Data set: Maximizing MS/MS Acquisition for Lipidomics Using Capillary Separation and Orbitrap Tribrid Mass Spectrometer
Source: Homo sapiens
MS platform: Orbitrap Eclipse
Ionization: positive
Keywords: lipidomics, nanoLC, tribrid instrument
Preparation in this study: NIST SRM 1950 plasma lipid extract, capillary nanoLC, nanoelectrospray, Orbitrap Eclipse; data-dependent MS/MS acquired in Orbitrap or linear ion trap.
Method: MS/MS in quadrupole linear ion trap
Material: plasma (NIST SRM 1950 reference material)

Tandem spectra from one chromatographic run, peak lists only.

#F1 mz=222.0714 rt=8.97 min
MZ = [54.9781, 56.9681, 73.0311, 73.9900, 87.0200, 91.0171, 92.0801, 100.0691, 148.1480, 164.0261, 166.0430, 173.9720, 201.9850, 204.0160];
RelativeIntensity = [1, 1, 9, 5, 1, 12, 6, 5, 2, 1, 4, 3, 4, 100];

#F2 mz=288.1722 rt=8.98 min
MZ = [74.0230, 85.0221, 99.0490, 100.0600, 123.1561, 147.0211, 156.1540, 161.9150, 164.0210, 165.1111, 204.0670, 221.9361, 243.9180, 270.1220];
RelativeIntensity = [43, 17, 6, 10, 9, 100, 8, 11, 7, 69, 5, 6, 6, 8];

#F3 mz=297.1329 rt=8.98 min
MZ = [55.0141, 56.9860, 64.9030, 73.0230, 80.9820, 82.9740, 91.0230, 92.9590, 133.0860, 160.9790, 225.0640, 227.0600, 279.1130, 283.0460];
RelativeIntensity = [44, 21, 21, 22, 64, 26, 62, 19, 46, 37, 42, 100, 20, 20];

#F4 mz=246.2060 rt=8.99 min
MZ = [54.9271, 68.9960, 73.0031, 84.0790, 84.9620, 99.0380, 101.0180, 115.0181, 145.0211, 146.0641, 161.9180, 164.0260, 189.0851, 204.0271];
RelativeIntensity = [22, 38, 26, 64, 27, 71, 56, 70, 29, 38, 37, 100, 54, 62];

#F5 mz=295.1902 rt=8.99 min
MZ = [57.0280, 73.0380, 81.0551, 84.0880, 90.9650, 102.1421, 123.0861, 143.0820, 145.0770, 158.9241, 202.0661, 216.1600, 225.0591, 227.0210];
RelativeIntensity = [8, 22, 11, 6, 100, 13, 16, 10, 5, 25, 13, 6, 92, 19];

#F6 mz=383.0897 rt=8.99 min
MZ = [80.9731, 82.9530, 123.0851, 126.0250, 135.0100, 188.9491, 203.0511, 216.0050, 241.9990, 247.0540, 323.0810, 324.8880, 342.9170, 364.9780];
RelativeIntensity = [22, 10, 6, 9, 12, 7, 100, 8, 23, 8, 7, 10, 6, 7];

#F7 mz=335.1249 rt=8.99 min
MZ = [80.8761, 83.0160, 84.0690, 90.9961, 102.0040, 120.9631, 140.9810, 149.0190, 198.9600, 202.1060, 218.9350, 241.1440, 275.0201, 284.9340];
RelativeIntensity = [100, 42, 10, 20, 11, 15, 10, 21, 13, 14, 12, 12, 11, 15];

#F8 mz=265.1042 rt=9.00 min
MZ = [80.8970, 82.9980, 84.0630, 99.0551, 102.0301, 117.0260, 123.1340, 135.0091, 144.9590, 158.9980, 202.0401, 205.0611, 221.9930, 222.9980];
RelativeIntensity = [100, 19, 10, 20, 21, 9, 13, 13, 24, 18, 12, 13, 11, 24];

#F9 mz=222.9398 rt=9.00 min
MZ = [56.9581, 73.0240, 75.0311, 80.9770, 91.0500, 93.1070, 97.0330, 100.0670, 135.0330, 149.0161, 177.1181, 181.0180, 205.1060, 209.0690];
RelativeIntensity = [5, 18, 8, 5, 19, 8, 4, 4, 3, 100, 8, 4, 22, 4];

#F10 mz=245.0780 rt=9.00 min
MZ = [55.0330, 64.8860, 80.9250, 83.0810, 84.1050, 98.9670, 102.0201, 126.0970, 144.1050, 145.0680, 184.9750, 204.0811, 222.0590, 227.1250];
RelativeIntensity = [30, 30, 31, 46, 100, 36, 38, 44, 33, 83, 40, 55, 39, 44];

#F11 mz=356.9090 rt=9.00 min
MZ = [80.9800, 91.0190, 123.0690, 143.0441, 158.9900, 202.0490, 216.1391, 220.9621, 234.0130, 240.9400, 250.1350, 287.0840, 288.9790, 298.8740];
RelativeIntensity = [70, 100, 64, 86, 36, 56, 72, 85, 20, 23, 34, 25, 34, 43];

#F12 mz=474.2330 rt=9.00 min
MZ = [80.9560, 102.1211, 159.0540, 164.9670, 176.0830, 202.1320, 210.0161, 216.1120, 220.1641, 242.1450, 260.1230, 299.0551, 333.3161, 342.2900];
RelativeIntensity = [4, 9, 21, 4, 10, 5, 5, 100, 8, 4, 65, 4, 4, 4];

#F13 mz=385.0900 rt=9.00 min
MZ = [80.9491, 102.0831, 123.0471, 184.1310, 191.0170, 202.1020, 221.0680, 224.9720, 234.1880, 238.9711, 249.0100, 299.0790, 334.7360, 385.0901];
RelativeIntensity = [29, 92, 35, 29, 20, 46, 37, 85, 18, 50, 29, 23, 29, 100];

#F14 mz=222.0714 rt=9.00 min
MZ = [56.9660, 58.0031, 72.9700, 80.9500, 91.0620, 95.0430, 102.0651, 104.9970, 123.0720, 137.0150, 161.1010, 163.9191, 164.9990, 203.0361];
RelativeIntensity = [5, 8, 91, 8, 100, 10, 5, 5, 7, 6, 5, 6, 9, 8];

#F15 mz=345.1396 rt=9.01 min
MZ = [62.0120, 80.9860, 84.0900, 102.0451, 123.0900, 128.0830, 144.9720, 188.9901, 202.2000, 206.1210, 210.0170, 223.0800, 246.1770, 288.1530];
RelativeIntensity = [5, 10, 5, 100, 28, 4, 15, 7, 4, 21, 6, 5, 86, 5];

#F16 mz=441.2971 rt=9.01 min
MZ = [80.8840, 83.9811, 99.0881, 102.0950, 123.0920, 140.1490, 184.1350, 202.1280, 284.7250, 315.1210, 334.7320, 341.2581, 345.1251, 352.1380];
RelativeIntensity = [43, 14, 100, 60, 35, 31, 44, 13, 14, 14, 11, 22, 13, 31];

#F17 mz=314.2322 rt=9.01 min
MZ = [56.9810, 81.0871, 83.0790, 85.0571, 86.0301, 91.0191, 92.0661, 99.0840, 100.0640, 148.9850, 150.0380, 202.0591, 216.1280, 225.0661];
RelativeIntensity = [7, 32, 6, 23, 6, 100, 63, 9, 7, 46, 34, 5, 16, 62];

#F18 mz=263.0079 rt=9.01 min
MZ = [64.9071, 80.9790, 82.8680, 105.0260, 123.1200, 133.0460, 134.9691, 162.9600, 164.0840, 165.1310, 203.0890, 205.0381, 221.0280, 244.9980];
RelativeIntensity = [11, 81, 100, 7, 11, 9, 43, 19, 16, 8, 26, 13, 94, 14];

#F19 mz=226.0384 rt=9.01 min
MZ = [54.9611, 56.9560, 69.0490, 73.0451, 81.0171, 84.0800, 85.0330, 91.0031, 95.0470, 107.0520, 109.1070, 123.1491, 158.9410, 209.1160];
RelativeIntensity = [39, 2, 2, 7, 2, 2, 4, 100, 2, 2, 2, 2, 2, 3];

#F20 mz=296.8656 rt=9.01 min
MZ = [64.9370, 73.0230, 80.9910, 82.9570, 90.9520, 133.1430, 161.0180, 170.9091, 225.0571, 226.0070, 227.0081, 238.9371, 281.0550, 283.0010];
RelativeIntensity = [25, 22, 74, 21, 62, 43, 36, 27, 36, 20, 100, 22, 18, 28];

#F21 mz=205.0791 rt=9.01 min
MZ = [54.9050, 86.0591, 88.0181, 100.0770, 145.0060, 145.9970, 146.9020, 148.0341, 150.0500, 163.9960, 164.9801, 166.0660, 168.0130, 174.0660];
RelativeIntensity = [16, 5, 4, 26, 3, 3, 6, 6, 4, 39, 100, 3, 9, 5];

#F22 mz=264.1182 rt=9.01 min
MZ = [57.9530, 80.8980, 102.0900, 122.9930, 144.1581, 163.9521, 202.2160, 204.0450, 206.0521, 219.9450, 221.0390, 222.0811, 246.1440, 247.0580];
RelativeIntensity = [5, 4, 5, 5, 2, 3, 3, 45, 8, 5, 6, 100, 3, 4];

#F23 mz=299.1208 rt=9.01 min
MZ = [57.0170, 69.0021, 80.9090, 82.9461, 90.9700, 105.0360, 117.0390, 123.1260, 135.0590, 163.0400, 165.0280, 230.9661, 240.9650, 281.0641];
RelativeIntensity = [5, 5, 15, 8, 7, 12, 8, 5, 8, 11, 19, 4, 10, 100];

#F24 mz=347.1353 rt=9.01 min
MZ = [80.8820, 82.9360, 90.9771, 102.0660, 103.1400, 124.0780, 143.0051, 206.1070, 224.0710, 246.1131, 247.1930, 278.9360, 288.9330, 291.0620];
RelativeIntensity = [58, 20, 20, 38, 14, 14, 17, 17, 100, 17, 33, 15, 17, 14];

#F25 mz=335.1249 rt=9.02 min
MZ = [80.9771, 101.1170, 102.0290, 115.0420, 122.1120, 123.1360, 145.0950, 159.9041, 162.0190, 164.0200, 182.0641, 199.9970, 202.0391, 209.9530];
RelativeIntensity = [94, 34, 43, 31, 42, 100, 42, 30, 49, 65, 36, 45, 55, 97];

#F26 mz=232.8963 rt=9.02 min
MZ = [62.9180, 82.9820, 104.9610, 133.0890, 149.0480, 151.0241, 152.9960, 164.9620, 173.0350, 174.9230, 176.8640, 187.1061, 205.0110, 215.0950];
RelativeIntensity = [21, 53, 83, 22, 25, 27, 91, 30, 45, 29, 51, 38, 54, 100];

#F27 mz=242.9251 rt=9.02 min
MZ = [56.9171, 62.0611, 81.0300, 84.0960, 85.0321, 102.1281, 103.0170, 116.0450, 123.1220, 143.0950, 145.0000, 184.9380, 193.1510, 202.0610];
RelativeIntensity = [19, 12, 25, 13, 15, 100, 18, 10, 37, 46, 19, 15, 17, 33];

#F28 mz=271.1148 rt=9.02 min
MZ = [56.9480, 57.9431, 80.9190, 82.9751, 88.0841, 105.0600, 116.9781, 123.0611, 135.0181, 142.0560, 144.9730, 202.0611, 203.0700, 242.9290];
RelativeIntensity = [9, 9, 22, 12, 8, 59, 11, 15, 100, 12, 13, 12, 12, 12];

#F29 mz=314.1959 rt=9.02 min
MZ = [54.9421, 81.0400, 83.0910, 84.9830, 91.0250, 92.0860, 99.0660, 100.0070, 123.1420, 143.0910, 148.9750, 149.9830, 216.0820, 225.1091];
RelativeIntensity = [67, 38, 10, 25, 100, 60, 11, 11, 14, 8, 38, 33, 16, 86];

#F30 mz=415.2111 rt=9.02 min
MZ = [72.9640, 80.9100, 82.9520, 90.9190, 119.1001, 123.0050, 142.9411, 158.9390, 211.0500, 220.9920, 255.0630, 279.0190, 289.0870, 344.8770];
RelativeIntensity = [7, 10, 6, 19, 100, 12, 38, 6, 6, 8, 6, 7, 8, 20];

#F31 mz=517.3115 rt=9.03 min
MZ = [102.1131, 123.0790, 200.0620, 202.1250, 216.0320, 221.0110, 225.0151, 239.0440, 255.0540, 257.1820, 302.2680, 313.1840, 384.2570, 449.3530];
RelativeIntensity = [100, 45, 33, 27, 17, 28, 35, 53, 21, 36, 48, 17, 28, 49];

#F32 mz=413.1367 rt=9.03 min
MZ = [80.9130, 82.9570, 90.9321, 102.0720, 123.1050, 142.8450, 158.8910, 208.9430, 216.8910, 218.9541, 226.8111, 233.0640, 298.9370, 301.2080];
RelativeIntensity = [100, 58, 63, 27, 20, 98, 22, 31, 43, 59, 22, 27, 19, 30];

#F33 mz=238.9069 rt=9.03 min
MZ = [56.9930, 64.9611, 72.9410, 80.9350, 89.0370, 91.0410, 105.0871, 123.0011, 133.0161, 163.0450, 165.0600, 179.0090, 193.0940, 221.1230];
RelativeIntensity = [14, 12, 29, 18, 47, 63, 26, 22, 14, 15, 14, 16, 13, 100];

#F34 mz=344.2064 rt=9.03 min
MZ = [80.9810, 86.1171, 91.0560, 102.0890, 123.1220, 143.0500, 144.1320, 159.0200, 163.9260, 202.0441, 203.0700, 216.0541, 226.0900, 327.1290];
RelativeIntensity = [11, 14, 6, 6, 28, 7, 27, 8, 15, 9, 100, 12, 7, 10];

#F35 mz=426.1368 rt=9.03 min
MZ = [81.0700, 101.0740, 123.0310, 164.0830, 184.0780, 202.0010, 228.9370, 271.0980, 284.7170, 285.1990, 290.0360, 302.1541, 326.2850, 385.1870];
RelativeIntensity = [42, 52, 70, 25, 78, 69, 62, 37, 88, 85, 34, 51, 36, 100];

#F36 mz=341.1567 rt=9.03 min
MZ = [54.9180, 72.9721, 80.9260, 91.0120, 99.0240, 123.0900, 146.9230, 164.8291, 222.9530, 244.8470, 253.2380, 272.7990, 282.9171, 324.9820];
RelativeIntensity = [16, 87, 28, 100, 81, 20, 32, 23, 21, 19, 13, 24, 17, 34];

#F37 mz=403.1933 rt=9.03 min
MZ = [80.9540, 90.9910, 99.0940, 123.0441, 185.0210, 197.0720, 221.1160, 222.0090, 225.0790, 226.0260, 239.0890, 240.0430, 296.0410, 300.1120];
RelativeIntensity = [62, 35, 100, 58, 37, 42, 47, 63, 85, 90, 57, 58, 71, 46];

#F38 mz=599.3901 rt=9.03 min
MZ = [84.0590, 102.0921, 123.0551, 166.1510, 184.1931, 202.1080, 216.1521, 285.2220, 298.2350, 302.1560, 385.3311, 467.4200, 499.3850, 599.3930];
RelativeIntensity = [5, 15, 8, 6, 39, 5, 37, 4, 40, 5, 21, 3, 13, 100];

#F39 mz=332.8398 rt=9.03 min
MZ = [80.9191, 82.9370, 90.9310, 123.1340, 134.9520, 143.1040, 145.0440, 158.9350, 166.9090, 196.8730, 202.0060, 216.0840, 217.1680, 273.0390];
RelativeIntensity = [100, 7, 15, 10, 13, 8, 5, 8, 6, 8, 9, 7, 5, 6];

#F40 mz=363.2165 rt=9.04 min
MZ = [57.0170, 80.9440, 91.0201, 121.0970, 123.0581, 143.0891, 149.0230, 158.9391, 226.7980, 267.1820, 309.1550, 327.1050, 345.1230, 363.2120];
RelativeIntensity = [8, 8, 100, 13, 9, 5, 18, 64, 10, 6, 8, 8, 7, 48];

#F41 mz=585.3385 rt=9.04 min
MZ = [84.0360, 123.1260, 184.1590, 202.0600, 216.1770, 284.2220, 285.0410, 302.1260, 324.2650, 371.2040, 385.3330, 402.1530, 467.4340, 485.3290];
RelativeIntensity = [16, 63, 61, 64, 100, 75, 9, 11, 22, 79, 41, 13, 14, 38];

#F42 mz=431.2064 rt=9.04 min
MZ = [90.9570, 99.0601, 117.1160, 119.0620, 123.0751, 124.0960, 135.0470, 158.9570, 209.0040, 216.1530, 217.0950, 226.9651, 243.0780, 360.9690];
RelativeIntensity = [52, 29, 7, 57, 23, 16, 33, 69, 12, 92, 100, 56, 7, 9];

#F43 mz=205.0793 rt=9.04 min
MZ = [56.9990, 80.9451, 90.9990, 105.0200, 123.0881, 133.0780, 147.1021, 148.9690, 161.1430, 163.0280, 163.9720, 164.9300, 165.9641, 189.0760];
RelativeIntensity = [6, 100, 6, 5, 8, 5, 11, 5, 6, 9, 26, 16, 80, 7];

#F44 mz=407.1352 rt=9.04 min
MZ = [80.9510, 82.9160, 90.9000, 105.0770, 123.1271, 135.0150, 145.0131, 202.9680, 270.9880, 288.9910, 292.9961, 347.1800, 349.0170, 407.1360];
RelativeIntensity = [21, 14, 11, 7, 9, 41, 7, 26, 22, 15, 7, 8, 10, 100];

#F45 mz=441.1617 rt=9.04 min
MZ = [80.9930, 84.0631, 90.9451, 99.0031, 102.0960, 121.0630, 123.0840, 140.1670, 184.0901, 314.9980, 341.2190, 345.0080, 352.0481, 383.2260];
RelativeIntensity = [53, 10, 16, 100, 32, 11, 25, 22, 13, 18, 15, 13, 24, 10];

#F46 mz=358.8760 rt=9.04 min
MZ = [80.8760, 82.9610, 91.0730, 99.0701, 100.1060, 105.0020, 184.9800, 222.9500, 232.9450, 242.8800, 290.9190, 298.9330, 300.9770, 304.8780];
RelativeIntensity = [79, 39, 23, 94, 39, 40, 34, 47, 25, 47, 23, 37, 100, 40];

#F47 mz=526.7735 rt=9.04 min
MZ = [80.9040, 102.0880, 184.1690, 202.1030, 206.9150, 216.9380, 254.8760, 264.8190, 335.2180, 375.6950, 376.2810, 390.8610, 468.8410, 476.7860];
RelativeIntensity = [84, 100, 42, 32, 40, 93, 36, 37, 46, 32, 72, 50, 34, 75];

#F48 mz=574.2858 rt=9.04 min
MZ = [80.9470, 84.0501, 123.0700, 144.9261, 159.0150, 176.1710, 208.9091, 216.0630, 320.1360, 360.0360, 386.0630, 433.1451, 530.2780, 574.2921];
RelativeIntensity = [7, 7, 39, 7, 35, 8, 7, 100, 8, 100, 5, 6, 6, 91];

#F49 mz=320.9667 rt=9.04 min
MZ = [80.9290, 82.9180, 98.9680, 123.0640, 135.0130, 140.8940, 143.0820, 144.9420, 184.9200, 202.0220, 203.0300, 216.0960, 263.0690, 303.0380];
RelativeIntensity = [100, 37, 25, 29, 47, 14, 22, 23, 44, 22, 76, 11, 13, 12];

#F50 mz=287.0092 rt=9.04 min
MZ = [69.0161, 80.9231, 82.8730, 90.9670, 98.9830, 111.1120, 158.9750, 161.0370, 164.8940, 166.9970, 189.0620, 208.9650, 219.0201, 240.8440];
RelativeIntensity = [15, 31, 100, 36, 17, 14, 10, 11, 10, 27, 15, 12, 11, 11];

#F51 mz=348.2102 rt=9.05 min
MZ = [80.9330, 82.9650, 84.0041, 123.0471, 144.9281, 147.0600, 184.2141, 185.1871, 212.9090, 228.9731, 230.9070, 232.9510, 271.0590, 291.0970];
RelativeIntensity = [16, 14, 12, 11, 17, 37, 97, 100, 13, 16, 25, 10, 11, 10];

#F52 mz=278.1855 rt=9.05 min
MZ = [57.9330, 59.9571, 81.0161, 98.9960, 114.8640, 123.0230, 145.0920, 158.9700, 161.9960, 202.1260, 203.9810, 206.1360, 209.9841, 222.1280];
RelativeIntensity = [33, 13, 28, 14, 16, 27, 10, 15, 20, 26, 74, 28, 18, 100];

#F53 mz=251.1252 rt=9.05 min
MZ = [56.9080, 58.9541, 81.0030, 82.9370, 95.0171, 99.0230, 104.9200, 120.0151, 123.1110, 134.9771, 149.0470, 165.1070, 191.1160, 233.0690];
RelativeIntensity = [14, 100, 13, 7, 8, 20, 5, 6, 8, 20, 32, 5, 22, 17];

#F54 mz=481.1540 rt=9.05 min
MZ = [80.9660, 83.0630, 91.0350, 134.9420, 158.8670, 164.9230, 216.7730, 217.1371, 218.9651, 226.9810, 249.0641, 286.8680, 314.9190, 423.0870];
RelativeIntensity = [100, 71, 63, 35, 78, 88, 44, 37, 52, 65, 41, 42, 36, 49];

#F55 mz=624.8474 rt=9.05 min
MZ = [91.0121, 158.9330, 216.8280, 221.0811, 222.1610, 225.0040, 227.0170, 239.0780, 240.1100, 294.9760, 296.1340, 300.1690, 352.9100, 370.0530];
RelativeIntensity = [21, 25, 63, 33, 17, 36, 100, 28, 24, 19, 16, 19, 21, 17];

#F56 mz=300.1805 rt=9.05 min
MZ = [57.0080, 81.0591, 86.0940, 102.0691, 112.1031, 115.0770, 123.1281, 143.0780, 158.9770, 176.0860, 193.1221, 202.0401, 216.1451, 282.0771];
RelativeIntensity = [7, 13, 100, 17, 7, 6, 44, 17, 8, 7, 8, 16, 18, 7];

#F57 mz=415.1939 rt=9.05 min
MZ = [72.9090, 80.9570, 82.9400, 90.9670, 119.0701, 123.0060, 142.8750, 221.0150, 254.9971, 278.9561, 344.8300, 345.1820, 355.1350, 357.0900];
RelativeIntensity = [8, 14, 9, 22, 100, 9, 31, 10, 5, 10, 11, 9, 6, 8];

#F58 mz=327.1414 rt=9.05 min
MZ = [64.9021, 80.9610, 82.9380, 98.9191, 123.0591, 153.0730, 175.0610, 188.9900, 191.0341, 208.9370, 230.8531, 233.0350, 251.0210, 266.9991];
RelativeIntensity = [13, 45, 14, 100, 16, 14, 18, 18, 53, 12, 14, 26, 17, 16];

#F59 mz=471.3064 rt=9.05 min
MZ = [80.9690, 84.1170, 102.1271, 123.0480, 143.0390, 164.9740, 184.1331, 202.1610, 284.0560, 302.1421, 331.2141, 371.2890, 413.3080, 424.2870];
RelativeIntensity = [7, 8, 100, 36, 7, 14, 17, 13, 7, 10, 17, 56, 7, 7];

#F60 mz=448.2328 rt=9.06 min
MZ = [71.0370, 84.9810, 90.9430, 119.1000, 123.1350, 128.9490, 132.9740, 135.0401, 148.9581, 149.8740, 150.9371, 176.0450, 210.0570, 361.9070];
RelativeIntensity = [14, 15, 16, 100, 15, 15, 16, 66, 35, 20, 27, 16, 13, 16];
